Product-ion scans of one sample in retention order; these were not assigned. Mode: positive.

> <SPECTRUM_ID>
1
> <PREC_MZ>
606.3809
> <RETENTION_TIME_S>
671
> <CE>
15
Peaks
pico 200.865 intens. 16
pico 355.072 intens. 19
pico 460.315 intens. 18
pico 525.552 intens. 22
pico 557.479 intens. 23
pico 557.779 intens. 20
pico 563.730 intens. 19
pico 576.367 intens. 26
pico 576.379 intens. 34
pico 606.384 intens. 100

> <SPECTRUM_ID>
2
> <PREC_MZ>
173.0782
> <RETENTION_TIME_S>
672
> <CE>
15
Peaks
pico 136.056 intens. 24
pico 144.081 intens. 100
pico 159.086 intens. 40
pico 159.093 intens. 36
pico 161.094 intens. 26
pico 161.116 intens. 24

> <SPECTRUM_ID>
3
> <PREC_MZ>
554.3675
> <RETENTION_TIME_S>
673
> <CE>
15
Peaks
pico 119.067 intens. 3
pico 152.870 intens. 3
pico 215.912 intens. 3
pico 329.170 intens. 3
pico 330.119 intens. 3
pico 472.066 intens. 3
pico 472.076 intens. 3
pico 479.943 intens. 3
pico 534.119 intens. 3
pico 554.368 intens. 100

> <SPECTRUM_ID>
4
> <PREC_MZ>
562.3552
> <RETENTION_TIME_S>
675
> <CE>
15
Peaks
pico 106.949 intens. 86
pico 197.017 intens. 41
pico 228.110 intens. 54
pico 234.894 intens. 71
pico 268.185 intens. 41
pico 281.136 intens. 55
pico 310.996 intens. 41
pico 337.251 intens. 82
pico 532.354 intens. 77
pico 562.348 intens. 100

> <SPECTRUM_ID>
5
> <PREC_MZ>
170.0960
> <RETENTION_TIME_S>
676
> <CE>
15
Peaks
pico 124.086 intens. 41
pico 133.063 intens. 63
pico 142.054 intens. 56
pico 143.072 intens. 48
pico 152.058 intens. 41
pico 158.068 intens. 41
pico 167.072 intens. 52
pico 168.051 intens. 52
pico 168.082 intens. 100
pico 170.096 intens. 81

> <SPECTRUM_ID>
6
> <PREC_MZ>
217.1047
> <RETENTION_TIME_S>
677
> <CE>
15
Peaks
pico 100.111 intens. 35
pico 106.048 intens. 32
pico 127.052 intens. 47
pico 128.061 intens. 48
pico 134.094 intens. 45
pico 135.057 intens. 37
pico 145.092 intens. 48
pico 158.072 intens. 35
pico 201.118 intens. 42
pico 217.102 intens. 100

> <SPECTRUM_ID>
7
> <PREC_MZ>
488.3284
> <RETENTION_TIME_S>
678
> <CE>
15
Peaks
pico 270.244 intens. 9
pico 302.024 intens. 9
pico 338.230 intens. 13
pico 362.073 intens. 9
pico 386.934 intens. 12
pico 419.143 intens. 10
pico 452.530 intens. 13
pico 456.833 intens. 10
pico 465.240 intens. 12
pico 488.326 intens. 100

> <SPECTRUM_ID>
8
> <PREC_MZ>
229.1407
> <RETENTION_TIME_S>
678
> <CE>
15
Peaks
pico 109.076 intens. 61
pico 122.074 intens. 45
pico 135.917 intens. 80
pico 143.073 intens. 41
pico 147.103 intens. 51
pico 170.937 intens. 49
pico 175.962 intens. 100
pico 188.140 intens. 43
pico 199.175 intens. 43
pico 211.210 intens. 90

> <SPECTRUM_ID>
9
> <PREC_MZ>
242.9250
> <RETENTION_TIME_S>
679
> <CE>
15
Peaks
pico 125.084 intens. 100
pico 128.936 intens. 77
pico 132.079 intens. 97
pico 142.053 intens. 82
pico 156.072 intens. 74
pico 157.078 intens. 59
pico 173.107 intens. 77
pico 174.102 intens. 56
pico 181.098 intens. 59
pico 195.093 intens. 67

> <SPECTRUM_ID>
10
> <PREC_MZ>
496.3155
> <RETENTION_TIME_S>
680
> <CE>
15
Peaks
pico 158.966 intens. 75
pico 225.135 intens. 33
pico 226.948 intens. 55
pico 228.842 intens. 32
pico 308.127 intens. 40
pico 314.850 intens. 36
pico 344.751 intens. 52
pico 369.026 intens. 47
pico 464.559 intens. 76
pico 480.228 intens. 100

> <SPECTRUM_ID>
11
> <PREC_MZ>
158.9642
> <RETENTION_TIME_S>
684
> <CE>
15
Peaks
pico 105.043 intens. 50
pico 122.095 intens. 75
pico 130.064 intens. 61
pico 142.066 intens. 50
pico 143.072 intens. 71
pico 145.086 intens. 100
pico 147.077 intens. 57
pico 148.080 intens. 57

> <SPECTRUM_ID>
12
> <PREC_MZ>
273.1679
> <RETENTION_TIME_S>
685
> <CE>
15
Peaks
pico 163.089 intens. 10
pico 172.112 intens. 15
pico 175.124 intens. 15
pico 176.144 intens. 12
pico 181.074 intens. 10
pico 183.094 intens. 11
pico 187.075 intens. 22
pico 214.161 intens. 11
pico 218.275 intens. 13
pico 273.164 intens. 100

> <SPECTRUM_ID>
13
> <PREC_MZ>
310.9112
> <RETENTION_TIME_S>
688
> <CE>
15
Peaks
pico 104.053 intens. 54
pico 116.994 intens. 43
pico 184.887 intens. 43
pico 201.007 intens. 49
pico 209.085 intens. 100
pico 294.161 intens. 77

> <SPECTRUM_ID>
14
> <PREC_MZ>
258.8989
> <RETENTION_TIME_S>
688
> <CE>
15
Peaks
pico 107.072 intens. 67
pico 118.064 intens. 65
pico 132.082 intens. 43
pico 141.056 intens. 45
pico 145.074 intens. 53
pico 146.096 intens. 61
pico 149.105 intens. 41
pico 179.121 intens. 51
pico 202.108 intens. 39
pico 214.163 intens. 100

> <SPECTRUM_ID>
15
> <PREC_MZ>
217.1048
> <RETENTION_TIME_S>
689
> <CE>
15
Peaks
pico 127.895 intens. 32
pico 132.058 intens. 27
pico 143.841 intens. 29
pico 148.084 intens. 26
pico 172.841 intens. 29
pico 183.876 intens. 26
pico 188.141 intens. 41
pico 208.985 intens. 27
pico 213.980 intens. 77
pico 217.107 intens. 100

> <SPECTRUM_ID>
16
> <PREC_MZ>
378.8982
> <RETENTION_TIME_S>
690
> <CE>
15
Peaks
pico 136.078 intens. 47
pico 143.086 intens. 31
pico 247.253 intens. 100
pico 253.040 intens. 68
pico 265.114 intens. 32
pico 268.114 intens. 88
pico 278.895 intens. 54
pico 281.851 intens. 44
pico 324.978 intens. 42
pico 336.055 intens. 37

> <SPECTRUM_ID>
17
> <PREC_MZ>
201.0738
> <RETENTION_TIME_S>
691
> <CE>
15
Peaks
pico 103.055 intens. 36
pico 121.076 intens. 69
pico 121.089 intens. 49
pico 144.062 intens. 47
pico 144.080 intens. 100
pico 163.991 intens. 40
pico 170.083 intens. 47
pico 174.128 intens. 73
pico 188.231 intens. 69
pico 189.135 intens. 62

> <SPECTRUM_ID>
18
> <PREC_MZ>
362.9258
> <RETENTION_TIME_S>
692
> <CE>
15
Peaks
pico 152.058 intens. 41
pico 158.963 intens. 61
pico 203.051 intens. 59
pico 223.110 intens. 33
pico 229.079 intens. 43
pico 252.103 intens. 100
pico 272.136 intens. 57
pico 284.292 intens. 39
pico 309.260 intens. 39
pico 320.779 intens. 43

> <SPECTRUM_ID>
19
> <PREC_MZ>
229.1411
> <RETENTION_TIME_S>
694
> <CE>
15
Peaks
pico 138.021 intens. 49
pico 159.803 intens. 57
pico 163.970 intens. 48
pico 174.102 intens. 43
pico 184.971 intens. 54
pico 184.987 intens. 59
pico 202.159 intens. 41
pico 203.207 intens. 39
pico 205.807 intens. 48
pico 229.141 intens. 100

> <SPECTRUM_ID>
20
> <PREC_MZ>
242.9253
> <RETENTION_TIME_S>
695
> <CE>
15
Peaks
pico 101.101 intens. 88
pico 120.082 intens. 58
pico 174.102 intens. 70
pico 182.778 intens. 60
pico 184.087 intens. 91
pico 184.110 intens. 76
pico 187.124 intens. 73
pico 188.113 intens. 100
pico 213.188 intens. 58
pico 214.107 intens. 60

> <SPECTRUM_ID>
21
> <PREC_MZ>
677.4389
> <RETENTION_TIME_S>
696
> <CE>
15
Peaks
pico 135.004 intens. 21
pico 196.866 intens. 27
pico 226.876 intens. 23
pico 377.267 intens. 19
pico 472.815 intens. 22
pico 492.572 intens. 31
pico 512.701 intens. 19
pico 557.707 intens. 23
pico 647.291 intens. 36
pico 677.438 intens. 100

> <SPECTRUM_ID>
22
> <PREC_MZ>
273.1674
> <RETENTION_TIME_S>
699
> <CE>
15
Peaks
pico 135.103 intens. 23
pico 173.087 intens. 50
pico 176.148 intens. 34
pico 177.824 intens. 30
pico 180.078 intens. 27
pico 186.126 intens. 30
pico 230.161 intens. 20
pico 257.134 intens. 27
pico 257.168 intens. 20
pico 273.166 intens. 100

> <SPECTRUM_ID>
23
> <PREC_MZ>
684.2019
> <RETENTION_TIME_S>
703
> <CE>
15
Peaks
pico 147.067 intens. 22
pico 207.030 intens. 26
pico 221.084 intens. 34
pico 266.999 intens. 20
pico 281.054 intens. 19
pico 341.018 intens. 100
pico 355.070 intens. 43
pico 357.070 intens. 17
pico 400.984 intens. 23
pico 429.087 intens. 38

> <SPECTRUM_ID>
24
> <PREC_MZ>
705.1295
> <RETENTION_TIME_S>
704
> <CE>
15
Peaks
pico 280.096 intens. 17
pico 283.265 intens. 12
pico 333.237 intens. 12
pico 353.055 intens. 11
pico 406.237 intens. 12
pico 600.139 intens. 11
pico 652.166 intens. 11
pico 672.673 intens. 12
pico 705.125 intens. 100
pico 705.138 intens. 76

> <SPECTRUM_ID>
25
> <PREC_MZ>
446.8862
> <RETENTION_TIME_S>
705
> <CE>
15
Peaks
pico 106.951 intens. 100
pico 158.961 intens. 41
pico 174.936 intens. 32
pico 176.937 intens. 34
pico 185.992 intens. 74
pico 189.119 intens. 51
pico 195.998 intens. 64
pico 375.088 intens. 36
pico 408.123 intens. 36
pico 412.239 intens. 36

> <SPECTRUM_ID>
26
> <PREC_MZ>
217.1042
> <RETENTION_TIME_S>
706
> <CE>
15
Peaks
pico 105.069 intens. 60
pico 133.119 intens. 92
pico 136.050 intens. 82
pico 153.070 intens. 100
pico 159.199 intens. 66
pico 165.792 intens. 66
pico 174.093 intens. 92
pico 185.102 intens. 60
pico 186.848 intens. 58
pico 209.097 intens. 86

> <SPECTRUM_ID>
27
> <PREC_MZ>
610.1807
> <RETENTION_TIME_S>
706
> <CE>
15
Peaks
pico 147.066 intens. 19
pico 221.083 intens. 62
pico 266.998 intens. 73
pico 281.051 intens. 62
pico 282.052 intens. 19
pico 326.961 intens. 21
pico 355.069 intens. 100
pico 356.073 intens. 30
pico 357.067 intens. 16
pico 400.989 intens. 24

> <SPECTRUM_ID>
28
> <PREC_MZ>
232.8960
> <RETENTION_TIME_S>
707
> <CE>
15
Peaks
pico 103.054 intens. 67
pico 124.101 intens. 93
pico 132.032 intens. 82
pico 132.083 intens. 56
pico 133.051 intens. 85
pico 133.076 intens. 100
pico 146.096 intens. 71
pico 176.085 intens. 60
pico 177.113 intens. 63
pico 203.210 intens. 93

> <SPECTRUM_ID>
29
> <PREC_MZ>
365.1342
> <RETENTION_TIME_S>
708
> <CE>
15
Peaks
pico 149.105 intens. 45
pico 232.212 intens. 55
pico 243.276 intens. 43
pico 244.103 intens. 100
pico 248.110 intens. 92
pico 254.157 intens. 82
pico 270.018 intens. 57
pico 296.341 intens. 41
pico 324.216 intens. 43
pico 327.963 intens. 53

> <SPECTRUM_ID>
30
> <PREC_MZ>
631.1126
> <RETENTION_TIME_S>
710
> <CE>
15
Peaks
pico 122.924 intens. 11
pico 158.966 intens. 8
pico 226.952 intens. 9
pico 255.996 intens. 8
pico 289.108 intens. 13
pico 318.182 intens. 9
pico 523.359 intens. 10
pico 553.810 intens. 10
pico 560.971 intens. 9
pico 631.106 intens. 100

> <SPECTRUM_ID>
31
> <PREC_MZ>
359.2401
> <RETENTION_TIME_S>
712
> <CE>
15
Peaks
pico 150.975 intens. 3
pico 189.151 intens. 4
pico 223.094 intens. 3
pico 224.029 intens. 2
pico 270.013 intens. 3
pico 313.843 intens. 3
pico 326.968 intens. 2
pico 331.080 intens. 2
pico 340.985 intens. 2
pico 359.240 intens. 100

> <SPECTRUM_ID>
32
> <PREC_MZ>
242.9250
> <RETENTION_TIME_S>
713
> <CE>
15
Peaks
pico 132.077 intens. 59
pico 144.082 intens. 100
pico 146.083 intens. 45
pico 162.103 intens. 66
pico 184.888 intens. 50
pico 186.105 intens. 66
pico 205.135 intens. 61
pico 213.129 intens. 45
pico 215.126 intens. 57
pico 225.192 intens. 55

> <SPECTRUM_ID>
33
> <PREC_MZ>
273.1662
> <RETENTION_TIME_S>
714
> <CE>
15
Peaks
pico 105.053 intens. 22
pico 107.060 intens. 31
pico 153.072 intens. 66
pico 162.073 intens. 21
pico 170.065 intens. 21
pico 171.075 intens. 27
pico 188.148 intens. 49
pico 240.157 intens. 31
pico 265.717 intens. 40
pico 273.164 intens. 100

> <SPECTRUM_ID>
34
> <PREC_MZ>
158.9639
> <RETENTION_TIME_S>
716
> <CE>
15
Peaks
pico 106.054 intens. 44
pico 109.078 intens. 84
pico 116.050 intens. 56
pico 121.076 intens. 84
pico 123.079 intens. 81
pico 128.047 intens. 59
pico 143.071 intens. 100

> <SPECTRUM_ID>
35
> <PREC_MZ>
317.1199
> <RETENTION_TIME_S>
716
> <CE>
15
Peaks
pico 154.157 intens. 27
pico 201.105 intens. 32
pico 201.128 intens. 26
pico 273.056 intens. 28
pico 279.120 intens. 43
pico 284.882 intens. 32
pico 299.231 intens. 28
pico 303.685 intens. 31
pico 317.116 intens. 57
pico 317.122 intens. 100

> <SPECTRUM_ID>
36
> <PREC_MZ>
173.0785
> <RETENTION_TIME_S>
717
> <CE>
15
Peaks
pico 103.120 intens. 50
pico 115.980 intens. 39
pico 134.018 intens. 57
pico 136.101 intens. 66
pico 138.915 intens. 57
pico 144.077 intens. 79
pico 146.098 intens. 41
pico 147.093 intens. 51
pico 157.194 intens. 100
pico 173.075 intens. 46

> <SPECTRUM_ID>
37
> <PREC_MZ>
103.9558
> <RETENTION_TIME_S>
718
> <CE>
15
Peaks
pico 103.589 intens. 100

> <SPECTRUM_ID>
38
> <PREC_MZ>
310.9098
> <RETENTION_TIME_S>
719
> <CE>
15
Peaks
pico 153.058 intens. 33
pico 161.070 intens. 71
pico 169.100 intens. 53
pico 186.887 intens. 69
pico 237.074 intens. 58
pico 254.128 intens. 44
pico 292.175 intens. 40
pico 295.334 intens. 58
pico 301.680 intens. 100

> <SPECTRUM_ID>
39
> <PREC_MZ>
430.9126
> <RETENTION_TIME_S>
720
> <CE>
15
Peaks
pico 158.962 intens. 99
pico 184.965 intens. 39
pico 189.011 intens. 38
pico 238.970 intens. 25
pico 248.942 intens. 51
pico 311.294 intens. 100
pico 311.961 intens. 35
pico 312.294 intens. 49
pico 369.174 intens. 30
pico 389.802 intens. 26

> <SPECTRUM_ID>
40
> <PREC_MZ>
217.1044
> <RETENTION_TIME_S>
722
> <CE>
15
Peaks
pico 116.064 intens. 56
pico 127.134 intens. 100
pico 136.887 intens. 53
pico 141.877 intens. 63
pico 155.899 intens. 77
pico 160.084 intens. 69
pico 161.804 intens. 63
pico 171.058 intens. 50
pico 172.885 intens. 81
pico 201.078 intens. 50

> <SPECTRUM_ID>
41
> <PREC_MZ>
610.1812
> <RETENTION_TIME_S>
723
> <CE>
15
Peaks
pico 177.135 intens. 49
pico 206.947 intens. 50
pico 221.081 intens. 68
pico 255.231 intens. 43
pico 266.998 intens. 83
pico 268.977 intens. 43
pico 281.049 intens. 100
pico 283.272 intens. 49
pico 355.064 intens. 48
pico 355.074 intens. 45

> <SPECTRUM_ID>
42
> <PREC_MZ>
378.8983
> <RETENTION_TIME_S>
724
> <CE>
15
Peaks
pico 134.018 intens. 48
pico 159.001 intens. 80
pico 193.091 intens. 35
pico 200.144 intens. 42
pico 205.097 intens. 40
pico 215.966 intens. 48
pico 222.913 intens. 67
pico 247.751 intens. 100
pico 295.141 intens. 52
pico 362.208 intens. 45

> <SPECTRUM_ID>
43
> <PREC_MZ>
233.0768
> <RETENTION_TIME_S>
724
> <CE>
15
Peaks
pico 116.081 intens. 68
pico 119.075 intens. 85
pico 122.098 intens. 57
pico 151.089 intens. 74
pico 156.066 intens. 55
pico 158.060 intens. 72
pico 174.130 intens. 93
pico 175.127 intens. 64
pico 177.104 intens. 100
pico 215.760 intens. 64

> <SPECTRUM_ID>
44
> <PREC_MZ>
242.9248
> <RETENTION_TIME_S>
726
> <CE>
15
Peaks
pico 107.056 intens. 100
pico 160.111 intens. 70
pico 160.117 intens. 73
pico 162.103 intens. 70
pico 187.093 intens. 82
pico 198.093 intens. 79
pico 200.141 intens. 73
pico 201.140 intens. 94
pico 202.081 intens. 76
pico 202.117 intens. 97

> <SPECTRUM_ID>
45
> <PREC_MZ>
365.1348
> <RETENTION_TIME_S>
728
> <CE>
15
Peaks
pico 103.071 intens. 27
pico 154.968 intens. 38
pico 193.111 intens. 46
pico 196.049 intens. 40
pico 210.940 intens. 91
pico 227.135 intens. 27
pico 239.025 intens. 26
pico 293.896 intens. 26
pico 294.936 intens. 27
pico 365.139 intens. 100

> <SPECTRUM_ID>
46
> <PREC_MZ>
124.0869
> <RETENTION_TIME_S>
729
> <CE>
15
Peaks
pico 115.054 intens. 100
pico 124.086 intens. 87

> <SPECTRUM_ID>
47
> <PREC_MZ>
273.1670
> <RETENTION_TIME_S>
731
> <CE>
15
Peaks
pico 130.077 intens. 27
pico 136.088 intens. 26
pico 170.081 intens. 37
pico 173.071 intens. 31
pico 177.230 intens. 28
pico 196.116 intens. 48
pico 217.166 intens. 27
pico 254.142 intens. 27
pico 257.169 intens. 27
pico 273.167 intens. 100

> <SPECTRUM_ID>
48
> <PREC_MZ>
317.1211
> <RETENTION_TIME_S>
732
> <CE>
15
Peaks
pico 154.067 intens. 58
pico 154.968 intens. 60
pico 181.024 intens. 74
pico 191.024 intens. 38
pico 213.107 intens. 44
pico 230.137 intens. 100
pico 246.013 intens. 74
pico 277.059 intens. 52
pico 299.185 intens. 66
pico 317.118 intens. 50

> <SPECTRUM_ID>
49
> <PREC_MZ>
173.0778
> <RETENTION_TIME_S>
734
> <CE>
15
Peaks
pico 101.040 intens. 100
pico 103.053 intens. 95
pico 108.015 intens. 76
pico 112.893 intens. 95
pico 119.086 intens. 78
pico 142.078 intens. 78
pico 152.136 intens. 78
pico 157.078 intens. 83
pico 160.085 intens. 83
pico 164.909 intens. 61

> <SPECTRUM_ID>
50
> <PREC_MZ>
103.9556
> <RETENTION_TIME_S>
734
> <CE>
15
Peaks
pico 101.840 intens. 100

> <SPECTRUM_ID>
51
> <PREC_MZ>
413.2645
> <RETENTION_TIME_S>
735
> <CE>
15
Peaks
pico 204.063 intens. 33
pico 251.038 intens. 100
pico 283.261 intens. 44
pico 331.357 intens. 78
pico 345.768 intens. 40
pico 355.146 intens. 42
pico 359.923 intens. 42
pico 372.202 intens. 33
pico 397.429 intens. 53
pico 413.270 intens. 84

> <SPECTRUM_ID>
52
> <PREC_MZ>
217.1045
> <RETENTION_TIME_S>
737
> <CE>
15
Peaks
pico 103.848 intens. 53
pico 122.103 intens. 65
pico 136.086 intens. 48
pico 143.074 intens. 77
pico 146.079 intens. 50
pico 162.207 intens. 100
pico 169.832 intens. 48
pico 183.947 intens. 87
pico 191.774 intens. 52
pico 217.103 intens. 65

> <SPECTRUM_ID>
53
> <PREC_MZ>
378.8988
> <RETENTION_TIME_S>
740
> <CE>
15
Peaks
pico 130.023 intens. 64
pico 172.075 intens. 76
pico 178.874 intens. 68
pico 195.002 intens. 60
pico 197.000 intens. 60
pico 244.033 intens. 80
pico 246.052 intens. 80
pico 280.018 intens. 88
pico 311.078 intens. 72
pico 335.297 intens. 100

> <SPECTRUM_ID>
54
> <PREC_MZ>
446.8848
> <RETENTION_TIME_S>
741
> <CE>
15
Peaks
pico 106.952 intens. 100
pico 107.007 intens. 33
pico 177.017 intens. 44
pico 207.032 intens. 52
pico 216.908 intens. 69
pico 221.934 intens. 31
pico 273.152 intens. 31
pico 340.159 intens. 44
pico 377.190 intens. 35
pico 403.187 intens. 35

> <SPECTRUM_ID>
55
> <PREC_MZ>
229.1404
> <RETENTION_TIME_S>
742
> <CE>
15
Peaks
pico 111.932 intens. 83
pico 128.058 intens. 58
pico 149.082 intens. 100
pico 158.109 intens. 56
pico 171.014 intens. 74
pico 174.129 intens. 86
pico 189.116 intens. 58
pico 190.137 intens. 85
pico 191.126 intens. 56
pico 203.857 intens. 83

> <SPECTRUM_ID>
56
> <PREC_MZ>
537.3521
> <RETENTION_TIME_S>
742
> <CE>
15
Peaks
pico 163.087 intens. 50
pico 169.188 intens. 69
pico 333.818 intens. 73
pico 335.806 intens. 56
pico 370.305 intens. 100
pico 404.893 intens. 50
pico 413.271 intens. 77
pico 419.392 intens. 50
pico 439.398 intens. 58
pico 497.271 intens. 58

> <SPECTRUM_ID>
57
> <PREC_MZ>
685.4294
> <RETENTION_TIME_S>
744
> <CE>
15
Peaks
pico 158.961 intens. 7
pico 341.015 intens. 6
pico 342.017 intens. 9
pico 355.073 intens. 7
pico 356.066 intens. 11
pico 445.130 intens. 10
pico 496.059 intens. 8
pico 573.660 intens. 7
pico 671.591 intens. 8
pico 685.432 intens. 100

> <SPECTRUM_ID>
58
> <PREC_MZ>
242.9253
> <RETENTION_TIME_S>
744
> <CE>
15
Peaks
pico 124.088 intens. 100
pico 133.073 intens. 29
pico 156.083 intens. 40
pico 160.090 intens. 29
pico 163.100 intens. 42
pico 167.055 intens. 60
pico 172.109 intens. 42
pico 227.135 intens. 54

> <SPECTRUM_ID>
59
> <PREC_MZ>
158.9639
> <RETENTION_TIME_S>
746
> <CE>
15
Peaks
pico 104.051 intens. 38
pico 105.037 intens. 28
pico 115.053 intens. 35
pico 121.093 intens. 42
pico 122.881 intens. 100
pico 123.067 intens. 38
pico 143.074 intens. 30
pico 148.074 intens. 42
pico 150.919 intens. 26
pico 156.080 intens. 57

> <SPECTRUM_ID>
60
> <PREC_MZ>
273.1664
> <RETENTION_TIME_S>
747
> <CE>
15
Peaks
pico 105.070 intens. 18
pico 108.063 intens. 14
pico 134.099 intens. 24
pico 176.132 intens. 10
pico 189.083 intens. 13
pico 199.138 intens. 12
pico 216.123 intens. 11
pico 227.133 intens. 11
pico 258.091 intens. 12
pico 273.166 intens. 100

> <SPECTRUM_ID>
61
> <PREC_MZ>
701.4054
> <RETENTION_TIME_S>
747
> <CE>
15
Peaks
pico 184.890 intens. 38
pico 291.111 intens. 44
pico 294.948 intens. 41
pico 463.271 intens. 49
pico 513.315 intens. 38
pico 565.878 intens. 57
pico 577.990 intens. 39
pico 659.017 intens. 59
pico 701.399 intens. 100
pico 701.414 intens. 39

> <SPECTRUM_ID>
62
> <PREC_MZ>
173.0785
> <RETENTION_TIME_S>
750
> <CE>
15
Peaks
pico 115.056 intens. 69
pico 117.072 intens. 79
pico 128.057 intens. 100
pico 136.087 intens. 72
pico 141.068 intens. 59
pico 143.085 intens. 58
pico 147.094 intens. 69
pico 161.117 intens. 77
pico 170.192 intens. 67
pico 173.075 intens. 67

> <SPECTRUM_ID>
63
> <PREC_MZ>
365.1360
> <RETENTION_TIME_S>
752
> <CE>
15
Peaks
pico 162.982 intens. 35
pico 174.047 intens. 67
pico 182.954 intens. 33
pico 222.910 intens. 62
pico 227.113 intens. 44
pico 231.095 intens. 100
pico 239.788 intens. 31
pico 266.166 intens. 40
pico 293.080 intens. 38
pico 326.963 intens. 50

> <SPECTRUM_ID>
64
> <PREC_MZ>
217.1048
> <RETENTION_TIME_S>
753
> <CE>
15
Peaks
pico 124.930 intens. 75
pico 134.070 intens. 65
pico 135.090 intens. 92
pico 137.961 intens. 78
pico 149.078 intens. 95
pico 163.034 intens. 100
pico 164.214 intens. 92
pico 191.089 intens. 65
pico 192.122 intens. 86
pico 204.890 intens. 89

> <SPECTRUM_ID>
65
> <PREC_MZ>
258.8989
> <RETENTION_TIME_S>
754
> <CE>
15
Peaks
pico 114.040 intens. 62
pico 137.076 intens. 52
pico 144.083 intens. 56
pico 149.072 intens. 60
pico 158.097 intens. 60
pico 182.096 intens. 56
pico 184.102 intens. 54
pico 192.148 intens. 60
pico 215.157 intens. 100
pico 226.127 intens. 67

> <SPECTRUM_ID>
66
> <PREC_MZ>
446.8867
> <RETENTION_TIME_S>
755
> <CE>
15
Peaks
pico 106.950 intens. 86
pico 158.964 intens. 55
pico 206.968 intens. 51
pico 255.056 intens. 61
pico 270.895 intens. 90
pico 286.755 intens. 51
pico 303.120 intens. 47
pico 368.382 intens. 63
pico 402.226 intens. 76
pico 403.189 intens. 100

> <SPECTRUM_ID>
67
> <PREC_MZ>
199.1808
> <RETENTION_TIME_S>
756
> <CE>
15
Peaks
pico 129.070 intens. 78
pico 132.066 intens. 100
pico 157.076 intens. 50
pico 158.076 intens. 52
pico 161.104 intens. 74
pico 169.090 intens. 44
pico 171.090 intens. 72
pico 187.108 intens. 62

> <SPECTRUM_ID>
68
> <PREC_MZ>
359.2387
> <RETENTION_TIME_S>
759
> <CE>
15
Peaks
pico 165.055 intens. 3
pico 182.964 intens. 3
pico 217.098 intens. 4
pico 260.950 intens. 3
pico 301.933 intens. 2
pico 313.081 intens. 3
pico 315.138 intens. 2
pico 359.238 intens. 100

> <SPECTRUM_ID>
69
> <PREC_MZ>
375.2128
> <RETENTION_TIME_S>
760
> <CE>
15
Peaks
pico 120.083 intens. 100
pico 155.062 intens. 22
pico 158.961 intens. 27
pico 248.034 intens. 22
pico 248.311 intens. 97
pico 316.186 intens. 28
pico 333.328 intens. 31
pico 356.742 intens. 43
pico 363.764 intens. 42
pico 375.215 intens. 32

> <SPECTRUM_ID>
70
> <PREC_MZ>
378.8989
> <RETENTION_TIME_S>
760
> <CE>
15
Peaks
pico 171.060 intens. 38
pico 171.089 intens. 36
pico 174.012 intens. 42
pico 241.047 intens. 33
pico 244.057 intens. 40
pico 247.092 intens. 62
pico 279.087 intens. 82
pico 314.273 intens. 100
pico 350.206 intens. 44

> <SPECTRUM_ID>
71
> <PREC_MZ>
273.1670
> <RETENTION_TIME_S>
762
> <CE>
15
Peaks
pico 148.110 intens. 19
pico 159.107 intens. 13
pico 164.080 intens. 21
pico 198.102 intens. 16
pico 204.093 intens. 10
pico 205.821 intens. 16
pico 228.136 intens. 11
pico 245.172 intens. 17
pico 257.079 intens. 12
pico 273.168 intens. 100

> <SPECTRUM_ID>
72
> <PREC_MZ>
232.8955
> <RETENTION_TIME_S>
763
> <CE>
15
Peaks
pico 135.090 intens. 44
pico 139.114 intens. 60
pico 160.087 intens. 38
pico 161.098 intens. 46
pico 163.121 intens. 50
pico 167.821 intens. 100
pico 174.133 intens. 60
pico 190.113 intens. 46
pico 194.106 intens. 54
pico 201.045 intens. 40

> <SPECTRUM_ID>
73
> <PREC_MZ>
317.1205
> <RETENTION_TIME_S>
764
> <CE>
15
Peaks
pico 119.084 intens. 26
pico 121.078 intens. 16
pico 163.118 intens. 14
pico 169.078 intens. 13
pico 174.076 intens. 11
pico 200.172 intens. 40
pico 224.047 intens. 38
pico 278.140 intens. 10
pico 302.092 intens. 14
pico 317.118 intens. 100

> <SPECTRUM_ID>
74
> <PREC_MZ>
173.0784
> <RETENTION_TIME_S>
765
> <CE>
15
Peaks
pico 105.956 intens. 96
pico 118.065 intens. 100
pico 120.044 intens. 49
pico 132.993 intens. 58
pico 137.163 intens. 60
pico 144.082 intens. 62
pico 146.098 intens. 51
pico 149.839 intens. 64
pico 154.936 intens. 64
pico 157.827 intens. 62

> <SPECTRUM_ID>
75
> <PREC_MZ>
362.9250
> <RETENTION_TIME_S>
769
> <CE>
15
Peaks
pico 152.022 intens. 39
pico 169.049 intens. 76
pico 302.145 intens. 95
pico 330.160 intens. 100
pico 344.107 intens. 39
pico 348.778 intens. 63

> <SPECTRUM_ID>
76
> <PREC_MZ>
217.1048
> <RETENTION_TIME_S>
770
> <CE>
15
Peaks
pico 115.054 intens. 79
pico 132.079 intens. 56
pico 135.092 intens. 52
pico 148.963 intens. 59
pico 150.888 intens. 59
pico 158.102 intens. 46
pico 175.014 intens. 44
pico 175.121 intens. 100
pico 188.119 intens. 60
pico 189.003 intens. 79

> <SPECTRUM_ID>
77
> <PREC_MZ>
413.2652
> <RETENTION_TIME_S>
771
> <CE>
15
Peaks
pico 142.950 intens. 80
pico 189.162 intens. 48
pico 220.941 intens. 66
pico 247.093 intens. 71
pico 252.910 intens. 66
pico 260.869 intens. 56
pico 297.280 intens. 63
pico 312.294 intens. 49
pico 372.168 intens. 100
pico 413.261 intens. 73

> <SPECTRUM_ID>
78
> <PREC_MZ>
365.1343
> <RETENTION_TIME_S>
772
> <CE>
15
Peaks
pico 147.117 intens. 37
pico 170.944 intens. 17
pico 175.819 intens. 20
pico 201.071 intens. 13
pico 213.009 intens. 23
pico 228.142 intens. 35
pico 233.987 intens. 24
pico 277.150 intens. 17
pico 298.294 intens. 36
pico 365.133 intens. 100

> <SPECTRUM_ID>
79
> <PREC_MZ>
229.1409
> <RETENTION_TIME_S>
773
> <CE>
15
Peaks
pico 108.056 intens. 57
pico 110.099 intens. 63
pico 116.929 intens. 63
pico 145.938 intens. 68
pico 148.089 intens. 100
pico 174.080 intens. 55
pico 174.126 intens. 89
pico 177.177 intens. 59
pico 178.828 intens. 57
pico 224.094 intens. 94

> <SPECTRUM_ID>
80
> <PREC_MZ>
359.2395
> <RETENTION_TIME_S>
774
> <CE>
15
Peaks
pico 122.071 intens. 6
pico 156.094 intens. 7
pico 183.189 intens. 10
pico 211.236 intens. 6
pico 244.071 intens. 7
pico 314.207 intens. 9
pico 316.274 intens. 7
pico 319.182 intens. 7
pico 336.224 intens. 7
pico 359.242 intens. 100

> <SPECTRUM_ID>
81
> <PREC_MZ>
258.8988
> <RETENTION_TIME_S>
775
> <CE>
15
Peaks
pico 105.073 intens. 43
pico 116.064 intens. 49
pico 146.073 intens. 53
pico 156.055 intens. 41
pico 161.109 intens. 73
pico 167.074 intens. 69
pico 175.078 intens. 92
pico 193.141 intens. 69
pico 243.150 intens. 100
pico 243.190 intens. 51

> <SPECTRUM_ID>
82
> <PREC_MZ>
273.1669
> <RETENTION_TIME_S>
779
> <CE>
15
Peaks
pico 119.060 intens. 20
pico 151.135 intens. 11
pico 183.067 intens. 15
pico 183.898 intens. 16
pico 203.092 intens. 17
pico 221.138 intens. 18
pico 226.003 intens. 15
pico 227.156 intens. 21
pico 248.151 intens. 13
pico 273.165 intens. 100

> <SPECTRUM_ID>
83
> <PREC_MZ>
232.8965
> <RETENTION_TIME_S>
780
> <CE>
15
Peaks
pico 118.064 intens. 50
pico 122.098 intens. 75
pico 133.109 intens. 72
pico 156.083 intens. 75
pico 164.120 intens. 53
pico 177.102 intens. 69
pico 202.162 intens. 100

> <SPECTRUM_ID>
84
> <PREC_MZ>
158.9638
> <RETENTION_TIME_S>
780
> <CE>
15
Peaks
pico 102.047 intens. 49
pico 106.066 intens. 82
pico 117.043 intens. 83
pico 117.072 intens. 46
pico 121.088 intens. 56
pico 135.089 intens. 37
pico 144.081 intens. 100
pico 145.073 intens. 73
pico 146.094 intens. 63
pico 157.089 intens. 46

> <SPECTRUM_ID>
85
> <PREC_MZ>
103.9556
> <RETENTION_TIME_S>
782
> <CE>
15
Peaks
pico 100.988 intens. 100

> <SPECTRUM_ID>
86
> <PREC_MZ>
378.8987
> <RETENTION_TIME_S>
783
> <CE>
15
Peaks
pico 172.116 intens. 68
pico 222.959 intens. 73
pico 245.136 intens. 86
pico 292.309 intens. 64
pico 309.283 intens. 64
pico 350.289 intens. 100

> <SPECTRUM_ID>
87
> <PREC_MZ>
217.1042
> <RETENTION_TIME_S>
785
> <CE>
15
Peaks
pico 107.938 intens. 44
pico 121.074 intens. 55
pico 139.939 intens. 100
pico 144.929 intens. 47
pico 156.008 intens. 44
pico 158.000 intens. 47
pico 160.034 intens. 56
pico 177.166 intens. 55
pico 190.827 intens. 65
pico 191.108 intens. 65

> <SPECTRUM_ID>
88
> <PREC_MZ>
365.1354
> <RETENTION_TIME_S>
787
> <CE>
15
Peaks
pico 142.937 intens. 54
pico 153.059 intens. 54
pico 187.103 intens. 54
pico 216.829 intens. 50
pico 236.111 intens. 68
pico 278.173 intens. 100
pico 314.935 intens. 61
pico 365.134 intens. 86

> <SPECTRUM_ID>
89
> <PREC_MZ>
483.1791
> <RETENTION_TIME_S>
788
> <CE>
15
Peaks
pico 104.106 intens. 100
pico 112.894 intens. 33
pico 119.010 intens. 48
pico 177.012 intens. 50
pico 184.890 intens. 40
pico 236.928 intens. 66
pico 349.182 intens. 40
pico 427.281 intens. 45
pico 441.256 intens. 38
pico 483.176 intens. 41

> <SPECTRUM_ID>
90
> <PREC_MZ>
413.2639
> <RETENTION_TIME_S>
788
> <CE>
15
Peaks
pico 105.069 intens. 91
pico 192.036 intens. 67
pico 194.946 intens. 73
pico 279.058 intens. 100
pico 295.261 intens. 45
pico 326.967 intens. 73
pico 366.412 intens. 70
pico 413.265 intens. 55

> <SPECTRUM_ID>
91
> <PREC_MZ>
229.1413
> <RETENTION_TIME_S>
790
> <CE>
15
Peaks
pico 131.059 intens. 68
pico 139.948 intens. 85
pico 144.085 intens. 86
pico 148.088 intens. 64
pico 163.085 intens. 85
pico 182.059 intens. 94
pico 187.095 intens. 73
pico 189.113 intens. 82
pico 213.114 intens. 88
pico 215.061 intens. 100

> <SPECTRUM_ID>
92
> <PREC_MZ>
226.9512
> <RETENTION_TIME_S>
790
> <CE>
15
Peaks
pico 104.051 intens. 41
pico 106.062 intens. 69
pico 130.055 intens. 37
pico 132.060 intens. 37
pico 142.071 intens. 100
pico 171.067 intens. 39
pico 179.922 intens. 43
pico 199.071 intens. 65
pico 212.138 intens. 71
pico 213.115 intens. 78

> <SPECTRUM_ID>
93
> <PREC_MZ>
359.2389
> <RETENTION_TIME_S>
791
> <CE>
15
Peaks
pico 292.180 intens. 2
pico 295.128 intens. 3
pico 303.141 intens. 3
pico 305.167 intens. 3
pico 313.201 intens. 3
pico 315.136 intens. 3
pico 316.793 intens. 4
pico 328.694 intens. 4
pico 344.974 intens. 4
pico 359.239 intens. 100

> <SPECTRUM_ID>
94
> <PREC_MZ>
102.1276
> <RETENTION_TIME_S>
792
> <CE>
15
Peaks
pico 102.126 intens. 100

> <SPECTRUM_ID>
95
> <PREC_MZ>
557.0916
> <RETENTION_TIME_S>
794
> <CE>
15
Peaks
pico 158.961 intens. 15
pico 158.966 intens. 21
pico 216.924 intens. 11
pico 218.915 intens. 12
pico 278.846 intens. 11
pico 419.805 intens. 12
pico 420.262 intens. 12
pico 451.525 intens. 13
pico 501.403 intens. 15
pico 557.094 intens. 100

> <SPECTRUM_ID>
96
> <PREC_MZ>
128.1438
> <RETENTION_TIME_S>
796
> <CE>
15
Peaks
pico 115.528 intens. 91
pico 128.143 intens. 100

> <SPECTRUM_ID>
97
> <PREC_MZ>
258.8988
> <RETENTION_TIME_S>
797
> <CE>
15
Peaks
pico 101.034 intens. 49
pico 105.047 intens. 76
pico 144.079 intens. 50
pico 170.059 intens. 82
pico 200.108 intens. 82
pico 200.119 intens. 59
pico 202.099 intens. 62
pico 214.159 intens. 56
pico 217.108 intens. 100
pico 248.105 intens. 68

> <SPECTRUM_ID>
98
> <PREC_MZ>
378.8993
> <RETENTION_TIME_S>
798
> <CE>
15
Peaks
pico 148.891 intens. 68
pico 152.848 intens. 83
pico 161.949 intens. 98
pico 175.816 intens. 70
pico 224.266 intens. 74
pico 243.893 intens. 82
pico 258.235 intens. 95
pico 289.162 intens. 100
pico 313.284 intens. 89
pico 373.798 intens. 94

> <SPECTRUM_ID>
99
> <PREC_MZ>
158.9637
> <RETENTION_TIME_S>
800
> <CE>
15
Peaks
pico 106.067 intens. 100
pico 115.053 intens. 87
pico 132.079 intens. 93
pico 132.084 intens. 73
pico 133.068 intens. 93
pico 157.087 intens. 93

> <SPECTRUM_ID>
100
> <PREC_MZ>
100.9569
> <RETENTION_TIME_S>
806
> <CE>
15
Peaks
pico 100.522 intens. 100

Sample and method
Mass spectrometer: Waters SYNAPT G2-S
